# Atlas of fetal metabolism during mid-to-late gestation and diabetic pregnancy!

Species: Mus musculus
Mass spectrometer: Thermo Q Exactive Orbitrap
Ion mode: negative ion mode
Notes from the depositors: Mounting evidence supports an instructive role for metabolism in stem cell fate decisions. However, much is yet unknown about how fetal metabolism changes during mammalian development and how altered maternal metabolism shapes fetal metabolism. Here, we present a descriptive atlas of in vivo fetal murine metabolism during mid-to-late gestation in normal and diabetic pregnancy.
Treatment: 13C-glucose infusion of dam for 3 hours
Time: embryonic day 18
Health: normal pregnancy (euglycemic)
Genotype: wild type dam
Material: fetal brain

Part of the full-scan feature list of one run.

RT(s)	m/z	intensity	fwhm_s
329	388.0805	5.8e4	35
329	369.0600	5.0e4	19
329	391.0325	4.6e4	19
329	190.9922	4.3e4	16
329	148.0616	4.2e4	22
329	184.9871	3.9e4	89
329	413.0456	3.3e4	22
329	381.0667	3.0e4	28
329	94.9892	3.0e4	153
329	94.9916	2.4e4	105
329	363.0735	2.3e4	12
329	110.0346	2.2e4	31
329	217.0149	2.1e4	35
329	286.9910	1.9e4	22
329	414.1249	1.8e4	12
329	280.1044	1.6e4	16
329	402.9696	1.6e4	22
329	158.0208	1.5e4	22
329	373.1009	1.5e4	12
329	226.9532	1.3e4	66
329	80.0103	1.3e4	83
332	171.0651	1.3e5	35
332	199.1093	1.2e5	22
332	183.0273	1.1e5	22
332	420.1269	8.3e4	35
332	371.9737	6.8e4	44
332	129.0335	5.7e4	19
332	116.0835	4.6e4	16
332	159.0285	3.9e4	32
332	277.0242	3.7e4	19
332	359.0751	3.3e4	25
332	261.0053	2.9e4	25
332	402.1064	2.5e4	44
332	465.0881	2.3e4	16
332	264.0596	2.0e4	25
332	324.9923	1.9e4	38
332	432.1060	1.9e4	31
332	326.9832	1.7e4	28
332	260.9990	1.3e4	19
335	293.9967	1.1e5	47
335	199.0046	1.1e5	25
335	190.9480	9.4e4	29
335	435.0882	8.7e4	25
335	191.0114	7.3e4	29
335	116.1032	4.9e4	13
335	116.0370	4.1e4	25
335	191.0071	3.2e4	54
335	295.9941	2.5e4	41
335	228.0869	2.3e4	25
335	395.0349	2.1e4	25
335	305.0805	2.1e4	16
335	450.9472	2.0e4	44
335	199.0966	1.5e4	70
338	433.1218	1.2e5	19
338	182.9364	1.2e5	26
338	190.9892	1.1e5	22
338	182.9878	9.3e4	63
338	343.0524	8.2e4	26
338	191.0277	7.2e4	44
338	129.0016	5.9e4	29
338	364.9840	5.1e4	50
338	265.0436	4.5e4	29
338	433.1929	3.3e4	29
338	412.1088	3.1e4	38
338	81.0444	3.1e4	22
338	94.9690	3.0e4	73
338	454.1489	2.2e4	25
338	171.0401	2.1e4	76
338	127.0751	1.8e4	38
338	240.1428	1.3e4	70
338	236.1730	1.0e4	29
341	182.8966	1.0e5	32
341	225.0543	7.5e4	48
341	250.0715	7.4e4	26
341	191.0496	5.9e4	13
341	376.1177	4.9e4	29
341	191.0259	4.8e4	51
341	125.0342	4.4e4	29
341	213.0008	3.8e4	38
341	187.0962	3.3e4	32
341	116.0850	3.1e4	16
341	308.0983	2.5e4	26
341	279.0980	2.2e4	26
341	129.0220	2.2e4	51
341	236.0593	2.1e4	16
341	116.0739	2.1e4	22
341	166.0605	1.9e4	67
341	114.9566	1.8e4	279
341	395.0945	1.7e4	19
341	417.0780	1.7e4	22
341	140.9642	1.5e4	19
341	164.9539	1.4e4	64
341	94.9821	1.4e4	79
341	327.0440	1.4e4	19
341	138.9401	1.3e4	16
341	362.1131	1.2e4	16
344	233.0771	1.7e5	25
344	143.0449	7.3e4	29
344	116.0601	3.5e4	23
344	317.0984	3.2e4	32
344	345.0218	3.0e4	22
344	423.0889	2.4e4	22
344	433.0726	1.9e4	16
344	216.0982	1.8e4	25
344	150.0408	1.7e4	19
344	470.0077	1.6e4	16
344	250.9858	1.5e4	38
344	221.0593	1.4e4	19
344	131.0700	1.3e4	38
348	165.0756	1.7e5	29
348	184.9669	4.9e4	76
348	391.5705	3.4e4	22
348	302.1350	3.3e4	26
348	192.0869	3.1e4	23
348	134.9718	2.5e4	41
348	194.9392	2.3e4	22
348	296.0729	2.2e4	26
348	290.0287	1.9e4	44
348	215.0465	1.9e4	29
348	272.0181	1.8e4	19
348	129.0139	1.7e4	38
348	325.0418	1.5e4	13
348	184.9684	1.4e4	76
351	168.0767	1.2e5	23
351	784.1487	9.0e4	23
351	175.0714	4.3e4	29
351	114.0413	3.8e4	25
351	171.0764	3.7e4	38
351	455.0962	2.0e4	16
351	384.0963	2.0e4	60
351	129.9990	1.1e4	25
354	149.0442	1.8e5	22
354	105.0179	1.3e5	22
354	183.0300	9.5e4	57
354	191.0896	7.3e4	35
354	187.1077	6.1e4	22
354	114.0872	5.5e4	22
354	140.9849	4.3e4	79
354	129.0572	3.5e4	29
354	114.0505	3.0e4	25
354	288.0207	2.8e4	16
354	172.0455	2.7e4	25
354	179.0340	2.4e4	29
354	154.0472	1.9e4	19
354	188.0233	1.8e4	13
354	329.1235	1.6e4	54
354	86.0233	1.4e4	137
357	336.8977	5.0e4	38
357	429.1504	4.8e4	51
357	390.9805	4.3e4	38
357	177.0395	3.6e4	35
357	117.0649	3.5e4	32
357	240.0539	3.0e4	32
357	138.0216	2.6e4	16
357	362.9687	2.5e4	32
357	400.0906	2.3e4	32
357	308.0123	2.2e4	25
357	341.0718	2.2e4	16
357	343.0628	2.0e4	31
357	377.1557	1.9e4	35
357	317.1109	1.9e4	16
357	115.0514	1.6e4	23
357	174.0762	1.5e4	48
357	370.9541	1.4e4	22
357	363.0203	1.3e4	25
357	113.0595	1.2e4	41
360	300.0388	1.7e5	47
360	242.0403	9.5e4	25
360	212.0224	9.3e4	19
360	236.0041	8.4e4	54
360	131.0449	8.2e4	22
360	405.1035	7.7e4	19
360	413.1354	6.5e4	25
360	254.0331	5.8e4	22
360	282.0838	5.5e4	29
360	218.0215	4.7e4	25
360	222.0431	4.3e4	22
360	594.2094	4.3e4	16
360	333.0116	4.0e4	19
360	235.9529	3.3e4	29
360	392.0587	3.3e4	19
360	255.0343	3.1e4	22
360	406.9013	3.0e4	38
360	205.0817	2.9e4	29
360	305.0620	2.6e4	16
360	253.0307	2.5e4	57
360	217.1183	2.4e4	19
360	190.9924	2.4e4	22
360	218.0298	2.3e4	38
360	180.0723	2.1e4	19
360	602.2408	2.1e4	16
360	182.9763	2.0e4	149
360	306.0837	1.9e4	13
360	461.9761	1.7e4	13
360	196.0279	1.7e4	19
360	369.1093	1.7e4	16
360	208.9338	1.5e4	19
360	138.9862	1.4e4	48
360	227.0918	1.4e4	48
360	276.0540	1.4e4	13
364	354.0823	1.1e5	22
364	270.0648	9.9e4	22
364	216.0867	9.7e4	19
364	182.9957	9.2e4	29
364	226.0382	8.9e4	25
364	88.0390	8.3e4	25
364	399.0960	5.3e4	19
364	114.0219	4.4e4	19
364	361.1398	4.1e4	13
364	332.1345	3.4e4	19
364	145.0605	3.4e4	35
364	277.0858	2.6e4	19
364	129.0371	2.5e4	48
364	163.0388	2.5e4	22
364	236.0233	2.3e4	22
364	411.0888	2.1e4	35
364	170.0812	2.0e4	133
364	246.1089	1.8e4	16
364	320.0615	1.8e4	41
364	243.0867	1.4e4	57
364	181.0622	1.4e4	25
364	335.9014	1.3e4	32
367	252.1083	1.1e5	22
367	135.0694	6.3e4	38
367	229.0473	4.2e4	22
367	371.1086	3.4e4	19
367	522.2442	3.0e4	12
367	544.2266	2.9e4	12
367	114.0183	2.8e4	41
367	152.5334	2.5e4	19
367	128.9801	2.5e4	35
367	184.9510	2.3e4	35
367	333.9944	2.2e4	28
367	315.9839	1.7e4	12
367	184.9355	1.7e4	29
367	178.0534	1.7e4	16
367	166.0167	1.6e4	22
367	421.0771	1.5e4	13
367	175.0601	1.4e4	28
367	124.0060	1.3e4	32
370	341.1709	1.8e5	22
370	334.9907	1.0e5	31
370	196.0732	9.6e4	22
370	295.0835	9.4e4	19
370	239.0029	8.8e4	25
370	134.9872	8.0e4	22
370	316.9801	6.9e4	22
370	167.0119	5.7e4	25
370	363.1530	5.6e4	19
370	141.0656	5.6e4	25
370	159.0762	5.5e4	25
370	135.0336	4.1e4	25
370	378.1032	3.5e4	22
370	180.0025	3.3e4	25
370	94.9915	2.7e4	57
370	361.1737	2.7e4	19
370	520.2652	2.5e4	12
370	552.2584	2.5e4	16
370	356.1192	2.3e4	19
370	238.0064	2.2e4	25
370	162.0396	1.8e4	32
370	94.9822	1.5e4	54
370	216.0140	1.5e4	79
370	166.0464	1.4e4	38
370	201.0870	1.4e4	19
370	185.0443	1.2e4	35
370	156.1018	1.1e4	41
373	164.0374	1.3e5	19
373	308.9945	1.2e5	35
373	339.1915	7.9e4	19
373	326.0721	6.5e4	28
373	273.0280	6.4e4	28
373	120.0652	3.3e4	25
373	331.0698	3.3e4	25
373	193.0708	3.2e4	28
373	361.1245	2.9e4	44
373	324.0564	2.9e4	32
373	160.0966	2.8e4	22
373	330.0663	2.5e4	22
373	290.0876	2.5e4	19
373	279.0521	2.0e4	25
373	220.0818	2.0e4	51
373	159.0398	1.4e4	12
373	154.0610	1.4e4	41
373	366.0378	1.2e4	63
376	158.1173	1.2e5	25
376	309.0457	1.1e5	25
376	99.0437	9.6e4	25
376	182.8990	8.7e4	32
376	135.0710	8.4e4	22
376	135.0462	6.9e4	28
376	135.0341	4.6e4	22
376	345.1029	3.9e4	22
376	327.1586	3.8e4	25
376	184.9874	2.8e4	67
376	356.0648	2.7e4	19
376	203.1030	2.5e4	19
376	338.0032	2.1e4	12
376	262.1291	2.0e4	13
376	137.9853	2.0e4	47
376	135.0073	1.9e4	25
376	232.0931	1.8e4	28
379	252.0653	9.4e4	28
379	245.1135	7.3e4	25
379	141.0155	6.1e4	25
379	365.1192	4.5e4	19
379	185.0057	4.0e4	25
379	347.1091	3.5e4	16
379	347.0574	3.0e4	16
379	206.1022	2.5e4	19
379	304.1009	2.5e4	22
379	195.0739	2.4e4	19
379	286.9240	2.4e4	13
379	144.1017	2.2e4	19
379	364.0513	2.1e4	38
379	175.0237	2.1e4	73
379	362.1017	1.8e4	16
379	224.9983	1.6e4	19
379	160.0602	1.6e4	25
379	208.0455	1.4e4	25
379	287.0648	1.4e4	13
379	94.9760	1.4e4	35
382	383.1129	1.2e5	19
382	211.0384	8.7e4	25
382	365.0352	8.4e4	73
382	193.0344	2.9e4	22
382	290.0605	2.1e4	16
382	398.0567	1.8e4	28
382	129.0230	1.5e4	13
382	134.0459	1.5e4	26
382	160.0238	1.3e4	38
386	133.0129	1.6e5	26
386	315.0924	9.8e4	22
386	323.0784	6.4e4	19
386	152.9945	5.6e4	22
386	347.0250	4.5e4	51
386	355.0512	3.9e4	19
386	325.0404	3.9e4	22
386	283.0293	3.6e4	29
386	361.0061	3.5e4	26
386	382.0618	2.8e4	69
386	396.1149	2.4e4	16
386	479.0780	2.1e4	19
386	353.0720	2.1e4	13
386	95.0043	2.1e4	19
386	379.0678	1.6e4	22
386	402.0597	1.3e4	16
389	437.0691	7.4e4	16
389	154.0166	6.2e4	19
389	303.0577	5.3e4	19
389	238.0497	3.6e4	29
389	403.0273	3.2e4	13
389	173.0809	2.8e4	26
389	158.0447	2.7e4	16
389	153.0156	2.6e4	13
389	357.0319	2.6e4	13
389	156.9420	2.4e4	73
389	74.9924	2.3e4	165
389	157.0105	2.1e4	25
389	178.0710	1.7e4	22
389	253.0924	1.6e4	22
389	161.0556	1.4e4	22
392	307.0665	1.4e5	29
392	359.0473	8.3e4	22
392	267.0247	7.4e4	16
392	165.0329	5.3e4	22
392	227.1027	4.6e4	92
392	335.0493	3.9e4	13
392	456.1301	2.8e4	19
392	377.0581	2.6e4	16
392	435.0531	2.5e4	13
392	140.9642	2.1e4	22
392	194.9903	2.0e4	64
392	134.9597	2.0e4	137
392	328.9244	1.8e4	32
392	125.8988	1.3e4	19
395	260.9797	1.1e5	22
395	258.9818	1.0e5	22
395	257.0773	8.1e4	22
395	205.0367	5.4e4	19
395	125.0343	3.2e4	22
395	185.0251	3.0e4	29
395	403.5546	1.9e4	13
395	284.1248	1.6e4	22
398	257.8186	1.5e5	9
398	255.8216	1.3e5	9
398	182.8967	1.2e5	41
398	142.9159	9.5e4	19
398	252.9348	9.4e4	26
398	140.9179	9.0e4	19
398	254.9326	8.3e4	26
398	259.8157	4.5e4	16
398	239.1143	4.4e4	19
398	224.0120	4.3e4	19
398	411.0814	3.8e4	19
398	184.8938	3.7e4	148
398	303.0013	3.6e4	16
398	332.8585	3.5e4	16
398	330.8606	2.9e4	19
398	402.1064	1.5e4	19
